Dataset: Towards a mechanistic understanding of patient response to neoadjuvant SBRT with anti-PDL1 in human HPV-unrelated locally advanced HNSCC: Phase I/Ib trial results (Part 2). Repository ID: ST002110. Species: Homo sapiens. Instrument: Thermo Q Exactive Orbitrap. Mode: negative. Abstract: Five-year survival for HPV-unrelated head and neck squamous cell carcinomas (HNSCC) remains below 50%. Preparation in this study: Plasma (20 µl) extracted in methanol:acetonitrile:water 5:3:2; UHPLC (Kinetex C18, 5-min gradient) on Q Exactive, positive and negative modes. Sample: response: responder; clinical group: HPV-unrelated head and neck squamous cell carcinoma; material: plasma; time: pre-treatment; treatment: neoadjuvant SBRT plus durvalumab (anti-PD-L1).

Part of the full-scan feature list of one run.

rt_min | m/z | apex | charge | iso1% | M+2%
1.81 | 76.968 | 3.0e4 | - | - | -
1.81 | 99.924 | 2.9e4 | - | - | -
1.81 | 355.029 | 2.2e4 | - | - | -
1.81 | 307.052 | 2.1e4 | - | - | -
1.81 | 149.936 | 2.0e4 | - | - | -
1.81 | 189.112 | 1.9e4 | - | - | -
1.81 | 371.189 | 1.9e4 | - | - | -
1.81 | 158.126 | 1.6e4 | - | - | -
1.81 | 255.088 | 1.5e4 | - | - | -
1.81 | 261.025 | 1.5e4 | - | - | -
1.81 | 157.061 | 1.2e4 | - | - | -
1.82 | 443.123 | 2.0e5 | 1 | 24 | -
1.82 | 136.890 | 1.4e5 | - | - | -
1.82 | 227.129 | 1.1e5 | 1 | 14 | -
1.82 | 395.148 | 1.0e5 | - | - | -
1.82 | 498.289 | 8.3e4 | 1 | 33 | -
1.82 | 197.807 | 7.7e4 | - | - | -
1.82 | 401.916 | 7.3e4 | - | - | -
1.82 | 422.167 | 7.2e4 | - | - | -
1.82 | 399.919 | 7.1e4 | - | - | -
1.82 | 363.943 | 7.0e4 | - | - | -
1.82 | 459.097 | 6.7e4 | - | - | -
1.82 | 757.297 | 6.5e4 | - | - | -
1.82 | 267.073 | 6.4e4 | - | - | -
1.82 | 276.054 | 5.8e4 | - | - | -
1.82 | 581.245 | 5.5e4 | - | - | -
1.82 | 153.867 | 5.2e4 | - | - | -
1.82 | 135.894 | 4.9e4 | - | - | -
1.82 | 339.002 | 4.4e4 | - | - | -
1.82 | 599.255 | 4.3e4 | - | - | -
1.82 | 155.865 | 3.9e4 | - | - | -
1.82 | 317.160 | 3.9e4 | - | - | -
1.82 | 427.146 | 3.7e4 | - | - | -
1.82 | 187.009 | 3.7e4 | - | - | -
1.82 | 317.197 | 3.6e4 | - | - | -
1.82 | 433.094 | 3.3e4 | - | - | -
1.82 | 295.155 | 3.2e4 | - | - | -
1.82 | 169.833 | 3.1e4 | - | - | -
1.82 | 167.836 | 3.0e4 | - | - | -
1.82 | 457.138 | 2.9e4 | - | - | -
1.82 | 621.238 | 2.9e4 | - | - | -
1.82 | 234.976 | 2.9e4 | - | - | -
1.82 | 315.145 | 2.6e4 | - | - | -
1.82 | 198.839 | 2.6e4 | - | - | -
1.82 | 604.362 | 2.5e4 | - | - | -
1.82 | 236.979 | 2.4e4 | - | - | -
1.82 | 193.086 | 2.3e4 | - | - | -
1.82 | 191.107 | 2.3e4 | - | - | -
1.82 | 165.091 | 2.3e4 | - | - | -
1.82 | 342.000 | 1.8e4 | - | - | -
1.82 | 341.197 | 1.5e4 | - | - | -
1.82 | 110.023 | 1.4e4 | - | - | -
1.82 | 279.048 | 1.4e4 | - | - | -
1.82 | 135.970 | 1.3e4 | - | - | -
1.82 | 343.213 | 2.0e5 | 1 | 18 | -
1.82 | 149.060 | 1.5e5 | - | - | -
1.82 | 168.102 | 8.9e4 | - | - | -
1.82 | 590.346 | 5.4e4 | 1 | 42 | -
1.82 | 443.141 | 4.4e4 | - | - | -
1.82 | 265.093 | 3.2e4 | - | - | -
1.82 | 303.145 | 3.1e4 | - | - | -
1.82 | 237.113 | 3.0e4 | - | - | -
1.82 | 164.046 | 2.9e4 | - | - | -
1.82 | 139.050 | 2.3e4 | - | - | -
1.82 | 449.141 | 2.1e4 | - | - | -
1.82 | 112.039 | 2.0e4 | - | - | -
1.82 | 278.051 | 1.7e4 | - | - | -
1.82 | 119.060 | 1.7e4 | - | - | -
1.82 | 111.055 | 1.6e4 | - | - | -
1.82 | 99.007 | 1.6e4 | - | - | -
1.82 | 72.992 | 1.5e4 | - | - | -
1.82 | 273.075 | 1.3e4 | - | - | -
1.83 | 246.905 | 2.3e5 | - | - | -
1.83 | 199.133 | 1.1e5 | - | - | -
1.83 | 151.112 | 3.3e4 | - | - | -
1.83 | 399.221 | 3.2e4 | - | - | -
1.83 | 297.065 | 2.9e4 | - | - | -
1.83 | 125.096 | 2.7e4 | - | - | -
1.83 | 192.926 | 2.6e4 | - | - | -
1.83 | 160.910 | 2.3e4 | - | - | -
1.83 | 287.186 | 1.8e4 | - | - | -
1.83 | 222.066 | 1.6e4 | - | - | -
1.83 | 152.967 | 1.5e4 | - | - | -
1.84 | 507.223 | 2.0e5 | 1 | 29 | -
1.84 | 253.108 | 1.0e5 | - | - | -
1.84 | 249.153 | 2.8e4 | - | - | -
1.84 | 167.107 | 2.8e4 | - | - | -
1.84 | 215.128 | 2.3e5 | 1 | 11 | -
1.84 | 395.189 | 5.2e4 | - | - | -
1.84 | 153.091 | 3.4e4 | - | - | -
1.84 | 313.113 | 1.4e4 | - | - | -
1.84 | 92.032 | 9.5e3 | - | - | -
1.85 | 290.197 | 1.4e5 | - | - | -
1.85 | 187.097 | 9.8e4 | - | - | -
1.85 | 272.187 | 5.4e4 | - | - | -
1.85 | 319.176 | 3.7e4 | - | - | -
1.85 | 178.942 | 2.5e4 | - | - | -
1.85 | 92.926 | 1.6e4 | - | - | -
1.85 | 94.924 | 1.2e4 | - | - | -
1.85 | 104.017 | 1.1e4 | - | - | -
1.86 | 289.166 | 1.5e5 | - | - | -
1.86 | 251.129 | 1.0e5 | - | - | -
1.86 | 157.101 | 4.4e4 | - | - | -
1.86 | 281.139 | 2.8e4 | - | - | -
1.86 | 156.066 | 8.7e3 | - | - | -
1.86 | 517.229 | 1.5e5 | - | - | -
1.86 | 564.330 | 1.4e5 | 1 | 26 | -
1.86 | 175.112 | 1.3e5 | - | - | -
1.86 | 373.187 | 1.2e5 | - | - | -
1.86 | 255.233 | 1.2e5 | - | - | -
1.86 | 283.104 | 1.2e5 | - | - | -
1.86 | 583.256 | 1.1e5 | - | - | -
1.86 | 345.050 | 1.1e5 | - | - | -
1.86 | 530.302 | 7.7e4 | 1 | 20 | 30
1.86 | 253.144 | 6.6e4 | - | - | -
1.86 | 359.066 | 5.9e4 | - | - | -
1.86 | 578.346 | 5.8e4 | - | - | -
1.86 | 213.149 | 5.1e4 | - | - | -
1.86 | 102.955 | 4.6e4 | - | - | -
1.86 | 239.128 | 4.4e4 | - | - | -
1.86 | 123.901 | 4.4e4 | - | - | -
1.86 | 132.867 | 3.8e4 | - | - | -
1.86 | 558.333 | 3.7e4 | - | - | -
1.86 | 431.229 | 3.3e4 | - | - | -
1.86 | 608.318 | 3.2e4 | - | - | -
1.86 | 208.105 | 2.9e4 | - | - | -
1.86 | 301.166 | 2.9e4 | - | - | -
1.86 | 378.241 | 2.8e4 | - | - | -
1.86 | 297.171 | 2.4e4 | - | - | -
1.86 | 209.102 | 2.3e4 | - | - | -
1.86 | 305.032 | 2.3e4 | - | - | -
1.86 | 347.244 | 2.1e4 | - | - | -
1.86 | 127.112 | 2.1e4 | - | - | -
1.86 | 223.028 | 2.0e4 | - | - | -
1.86 | 560.330 | 2.0e4 | - | - | -
1.86 | 134.024 | 2.0e4 | - | - | -
1.86 | 171.831 | 1.9e4 | - | - | -
1.86 | 205.107 | 1.8e4 | - | - | -
1.86 | 253.093 | 1.8e4 | - | - | -
1.86 | 636.349 | 1.8e4 | - | - | -
1.86 | 251.113 | 1.7e4 | - | - | -
1.86 | 104.952 | 1.5e4 | - | - | -
1.86 | 288.182 | 1.5e4 | - | - | -
1.86 | 128.958 | 1.5e4 | - | - | -
1.86 | 612.261 | 1.3e4 | - | - | -
1.87 | 165.040 | 1.9e5 | - | - | -
1.87 | 197.118 | 1.5e5 | 1 | 8 | -
1.87 | 225.062 | 5.1e4 | - | - | -
1.87 | 209.118 | 2.1e4 | - | - | -
1.89 | 310.164 | 6.4e4 | - | - | -
1.89 | 582.378 | 2.2e5 | 1 | 32 | 6
1.89 | 120.055 | 2.0e5 | 1 | 7 | -
1.89 | 138.018 | 1.7e5 | - | - | -
1.89 | 130.040 | 1.6e5 | - | - | -
1.89 | 222.125 | 1.4e5 | - | - | -
1.89 | 145.051 | 1.4e5 | - | - | -
1.89 | 237.098 | 1.1e5 | - | - | -
1.89 | 449.254 | 9.8e4 | - | - | -
1.89 | 507.223 | 9.1e4 | - | - | -
1.89 | 171.067 | 8.4e4 | - | - | -
1.89 | 254.176 | 8.3e4 | - | - | -
1.89 | 161.099 | 8.2e4 | - | - | -
1.89 | 163.061 | 8.1e4 | - | - | -
1.89 | 159.067 | 7.6e4 | - | - | -
1.89 | 157.051 | 7.4e4 | - | - | -
1.89 | 147.066 | 6.9e4 | - | - | -
1.89 | 325.166 | 6.1e4 | - | - | -
1.89 | 195.810 | 6.0e4 | - | - | -
1.89 | 223.118 | 5.5e4 | - | - | -
1.89 | 459.260 | 5.4e4 | - | - | -
1.89 | 345.192 | 5.1e4 | - | - | -
1.89 | 227.165 | 5.0e4 | - | - | -
1.89 | 146.071 | 4.9e4 | - | - | -
1.89 | 186.078 | 4.9e4 | - | - | -
1.89 | 162.066 | 4.4e4 | - | - | -
1.89 | 134.071 | 4.1e4 | - | - | -
1.89 | 135.944 | 4.0e4 | - | - | -
1.89 | 297.119 | 3.9e4 | - | - | -
1.89 | 295.086 | 3.7e4 | - | - | -
1.89 | 189.077 | 3.6e4 | - | - | -
1.89 | 199.804 | 3.3e4 | - | - | -
1.89 | 165.077 | 3.0e4 | - | - | -
1.89 | 198.078 | 3.0e4 | - | - | -
1.89 | 225.149 | 2.9e4 | - | - | -
1.89 | 343.177 | 2.8e4 | - | - | -
1.89 | 108.055 | 2.8e4 | - | - | -
1.89 | 281.176 | 2.8e4 | - | - | -
1.89 | 857.675 | 2.5e4 | - | - | -
1.89 | 200.094 | 2.4e4 | - | - | -
1.89 | 142.040 | 2.3e4 | - | - | -
1.89 | 156.056 | 2.3e4 | - | - | -
1.89 | 265.108 | 2.1e4 | - | - | -
1.89 | 209.154 | 2.1e4 | - | - | -
1.89 | 216.089 | 2.1e4 | - | - | -
1.89 | 237.186 | 2.0e4 | - | - | -
1.89 | 210.078 | 1.9e4 | - | - | -
1.89 | 158.071 | 1.8e4 | - | - | -
1.89 | 245.176 | 1.8e4 | - | - | -
1.89 | 94.979 | 1.8e4 | - | - | -
1.89 | 166.061 | 1.8e4 | - | - | -
1.89 | 389.274 | 1.7e4 | - | - | -
1.89 | 114.935 | 1.4e4 | - | - | -
1.89 | 169.051 | 1.4e4 | - | - | -
1.89 | 213.089 | 1.4e4 | - | - | -
1.89 | 806.583 | 1.3e4 | - | - | -
1.89 | 559.336 | 1.3e4 | - | - | -
1.89 | 137.071 | 1.3e4 | - | - | -
1.89 | 508.338 | 1.3e4 | - | - | -
1.89 | 182.118 | 1.1e4 | - | - | -
1.89 | 216.853 | 1.1e4 | - | - | -
1.89 | 267.109 | 1.0e4 | - | - | -
1.89 | 141.066 | 1.0e4 | - | - | -
1.89 | 117.044 | 1.0e4 | - | - | -
1.90 | 240.160 | 1.8e5 | 1 | 14 | -
1.90 | 534.984 | 1.7e5 | - | - | -
1.90 | 407.208 | 1.2e5 | - | - | -
1.90 | 387.203 | 7.8e4 | - | - | -
1.90 | 151.039 | 5.7e4 | - | - | -
1.90 | 357.123 | 2.8e4 | - | - | -
1.90 | 299.186 | 2.6e4 | - | - | -
1.90 | 79.029 | 1.3e4 | - | - | -
1.90 | 403.252 | 1.2e4 | - | - | -
1.90 | 371.138 | 1.1e4 | - | - | -
1.90 | 219.088 | 1.1e4 | - | - | -
1.90 | 284.267 | 1.1e4 | - | - | -
1.90 | 192.926 | 1.0e4 | - | - | -
1.91 | 453.190 | 1.5e5 | - | - | -
1.91 | 201.149 | 8.2e4 | - | - | -
1.91 | 485.201 | 6.1e4 | - | - | -
1.91 | 263.129 | 4.3e4 | - | - | -
1.91 | 392.976 | 3.1e4 | - | - | -
1.91 | 832.604 | 1.3e4 | - | - | -
1.92 | 566.346 | 1.8e5 | 1 | 30 | -
1.92 | 580.362 | 1.1e5 | 1 | 25 | -
1.92 | 747.566 | 9.8e4 | 1 | 43 | 15
1.92 | 804.576 | 8.8e4 | 1 | 47 | -
1.92 | 453.271 | 8.0e4 | 1 | 30 | -
1.92 | 761.582 | 4.8e4 | - | - | -
1.92 | 830.592 | 4.6e4 | - | - | -
1.92 | 818.591 | 4.5e4 | 1 | 52 | -
1.92 | 803.564 | 4.4e4 | - | - | -
1.92 | 249.149 | 4.3e4 | - | - | -
1.92 | 315.181 | 3.6e4 | - | - | -
1.92 | 840.576 | 3.5e4 | 1 | 48 | -
1.92 | 817.580 | 2.6e4 | - | - | -
1.92 | 745.550 | 2.4e4 | - | - | -
1.92 | 844.606 | 2.3e4 | 1 | 48 | -
1.92 | 556.321 | 1.7e4 | - | - | -
1.92 | 829.580 | 1.5e4 | - | - | -
1.92 | 868.607 | 1.4e4 | - | - | -
1.92 | 852.575 | 1.3e4 | - | - | -
1.92 | 773.581 | 1.2e4 | - | - | -
1.92 | 855.659 | 1.1e4 | - | - | -
1.92 | 199.133 | 1.1e5 | 1 | 12 | -
1.92 | 826.561 | 7.0e4 | 1 | 48 | -
1.92 | 272.127 | 6.9e4 | - | - | -
1.92 | 219.105 | 5.7e4 | - | - | -
1.92 | 331.249 | 2.9e4 | - | - | -
1.92 | 211.133 | 2.7e4 | - | - | -
1.92 | 125.096 | 2.2e4 | - | - | -
1.92 | 327.218 | 1.9e4 | - | - | -
1.92 | 168.029 | 1.2e4 | - | - | -
1.92 | 391.289 | 9.4e3 | - | - | -
1.93 | 619.289 | 1.3e5 | - | - | -
1.93 | 150.001 | 9.6e4 | - | - | -
1.93 | 83.049 | 3.6e4 | - | - | -
1.93 | 241.181 | 1.9e4 | - | - | -
1.93 | 79.955 | 1.8e4 | - | - | -
1.93 | 482.254 | 1.3e4 | - | - | -
1.93 | 204.089 | 8.3e3 | - | - | -
1.94 | 351.203 | 2.2e5 | 1 | 19 | -
1.94 | 255.160 | 1.1e5 | 1 | 17 | -
1.94 | 213.113 | 1.1e5 | - | - | -
1.94 | 112.987 | 1.1e5 | - | - | -
1.94 | 802.561 | 1.0e5 | - | - | -
1.94 | 256.192 | 6.4e4 | - | - | -
1.94 | 283.264 | 5.3e4 | - | - | -
1.94 | 816.576 | 5.1e4 | - | - | -
1.94 | 115.002 | 4.7e4 | - | - | -
1.94 | 163.075 | 3.9e4 | - | - | -
1.94 | 281.248 | 3.4e4 | - | - | -
1.94 | 177.077 | 3.0e4 | - | - | -
1.94 | 429.180 | 2.7e4 | - | - | -
1.94 | 854.591 | 2.6e4 | - | - | -
1.94 | 411.170 | 2.6e4 | - | - | -
1.94 | 103.002 | 2.4e4 | - | - | -
1.94 | 831.596 | 2.2e4 | - | - | -
1.94 | 248.973 | 2.2e4 | - | - | -
1.94 | 221.103 | 2.1e4 | - | - | -
1.94 | 135.066 | 1.9e4 | - | - | -
1.94 | 762.585 | 1.9e4 | - | - | -
1.94 | 419.151 | 1.6e4 | - | - | -
1.94 | 581.239 | 1.6e4 | - | - | -
1.94 | 242.148 | 1.5e4 | - | - | -
1.94 | 788.545 | 1.5e4 | - | - | -
1.94 | 212.093 | 1.3e4 | - | - | -
1.94 | 407.265 | 1.3e4 | - | - | -
1.94 | 468.289 | 1.3e4 | - | - | -
1.94 | 67.029 | 1.3e4 | - | - | -
1.94 | 775.597 | 1.2e4 | - | - | -
1.94 | 84.019 | 1.1e4 | - | - | -
1.94 | 174.066 | 1.1e4 | - | - | -
1.94 | 92.032 | 1.1e4 | - | - | -
1.94 | 759.565 | 1.1e4 | - | - | -
1.94 | 197.082 | 9.7e3 | - | - | -
1.94 | 176.082 | 9.0e3 | - | - | -
1.94 | 93.000 | 8.1e3 | - | - | -
1.94 | 792.531 | 7.4e3 | - | - | -
1.94 | 369.021 | 7.3e3 | - | - | -
1.95 | 129.091 | 2.1e5 | 1 | 6 | -
1.95 | 141.091 | 1.1e5 | - | - | -
1.95 | 365.164 | 9.0e4 | 1 | 20 | -
1.95 | 480.309 | 8.4e4 | 1 | 28 | -
1.95 | 279.164 | 8.2e4 | - | - | -
1.95 | 283.191 | 6.8e4 | 1 | 15 | -
1.95 | 152.034 | 4.7e4 | - | - | -
1.95 | 269.176 | 2.9e4 | - | - | -
1.95 | 268.192 | 2.3e4 | - | - | -
1.95 | 323.169 | 1.7e4 | - | - | -
1.95 | 470.348 | 1.6e4 | - | - | -
1.95 | 183.010 | 1.5e4 | - | - | -
1.95 | 366.221 | 1.4e4 | - | - | -
1.95 | 325.202 | 1.4e4 | - | - | -
1.95 | 287.223 | 1.0e4 | - | - | -
1.95 | 248.080 | 1.0e4 | - | - | -
1.96 | 309.174 | 1.3e5 | 1 | 15 | -
1.97 | 530.302 | 1.1e5 | 1 | 28 | 33
1.97 | 305.216 | 5.9e4 | - | - | -
1.97 | 215.165 | 5.6e4 | - | - | -
1.97 | 457.236 | 3.6e4 | - | - | -
1.97 | 557.321 | 3.3e4 | - | - | -
1.97 | 608.318 | 2.4e4 | - | - | -
1.97 | 622.333 | 8.3e3 | - | - | -
1.97 | 353.200 | 5.8e4 | - | - | -
1.97 | 433.236 | 4.4e4 | - | - | -
1.97 | 612.261 | 1.9e4 | - | - | -
1.98 | 165.091 | 2.2e5 | 1 | 10 | -
1.98 | 415.234 | 6.4e4 | - | - | -
1.99 | 270.208 | 7.2e4 | - | - | -
1.99 | 307.195 | 3.5e4 | - | - | -
1.99 | 367.215 | 1.4e4 | - | - | -
1.99 | 319.231 | 1.3e4 | - | - | -
2.00 | 257.176 | 9.4e4 | 1 | 18 | -
2.00 | 213.149 | 8.9e4 | 1 | 10 | -
2.00 | 603.303 | 8.2e4 | - | - | -
2.00 | 201.149 | 5.1e4 | - | - | -
2.00 | 177.091 | 2.7e4 | - | - | -
2.00 | 409.236 | 1.7e4 | - | - | -
2.00 | 285.207 | 1.5e4 | - | - | -
2.00 | 316.739 | 1.4e4 | - | - | -
2.00 | 425.185 | 1.1e4 | - | - | -
2.00 | 311.187 | 9.9e3 | - | - | -
2.00 | 391.306 | 9.7e3 | - | - | -
2.00 | 855.659 | 7.5e3 | - | - | -
2.00 | 455.268 | 6.6e3 | - | - | -
2.00 | 244.931 | 5.4e3 | - | - | -
2.00 | 158.938 | 5.3e3 | - | - | -
2.01 | 383.175 | 7.3e3 | - | - | -
2.01 | 816.532 | 6.8e3 | - | - | -
2.01 | 853.580 | 5.6e3 | - | - | -
2.02 | 580.362 | 1.8e5 | 1 | 32 | -
2.02 | 556.318 | 3.0e4 | - | - | -
2.02 | 429.249 | 2.2e4 | - | - | -
2.02 | 583.337 | 1.2e4 | - | - | -
2.02 | 855.596 | 1.1e4 | 1 | 44 | -
2.02 | 277.144 | 6.3e3 | - | - | -
2.02 | 829.644 | 6.1e3 | - | - | -
2.02 | 449.294 | 5.9e3 | - | - | -
2.03 | 828.576 | 2.9e4 | - | - | -
2.03 | 229.180 | 2.2e4 | - | - | -
2.03 | 167.107 | 9.9e3 | - | - | -
2.03 | 792.532 | 8.9e3 | - | - | -
2.03 | 237.149 | 8.7e3 | - | - | -
2.03 | 789.549 | 6.7e3 | - | - | -
2.03 | 520.393 | 6.5e3 | - | - | -
2.03 | 412.171 | 5.7e3 | - | - | -
2.04 | 239.059 | 1.1e5 | - | - | -
2.04 | 405.268 | 1.9e4 | - | - | -
2.04 | 128.011 | 1.6e4 | - | - | -
2.06 | 143.107 | 1.3e5 | - | - | -
2.06 | 203.107 | 6.2e4 | - | - | -
2.07 | 293.176 | 1.2e5 | - | - | -
2.07 | 533.405 | 2.0e4 | - | - | -
2.07 | 114.008 | 1.8e4 | - | - | -
2.08 | 282.207 | 4.5e4 | - | - | -
2.09 | 227.165 | 8.3e4 | - | - | -
2.09 | 377.290 | 1.3e4 | - | - | -
2.11 | 341.174 | 1.6e4 | - | - | -
2.11 | 535.419 | 1.0e5 | - | - | -
2.11 | 131.023 | 1.6e4 | - | - | -
2.13 | 169.122 | 6.5e4 | - | - | -
2.13 | 114.008 | 7.5e4 | - | - | -
2.14 | 459.202 | 6.4e4 | - | - | -
2.14 | 473.217 | 6.1e4 | - | - | -
2.15 | 193.035 | 2.9e4 | - | - | -
2.15 | 172.070 | 2.5e4 | - | - | -
2.15 | 149.082 | 2.2e4 | - | - | -
2.16 | 125.009 | 3.5e4 | - | - | -
2.16 | 150.049 | 2.6e4 | - | - | -
2.16 | 112.003 | 2.6e4 | - | - | -
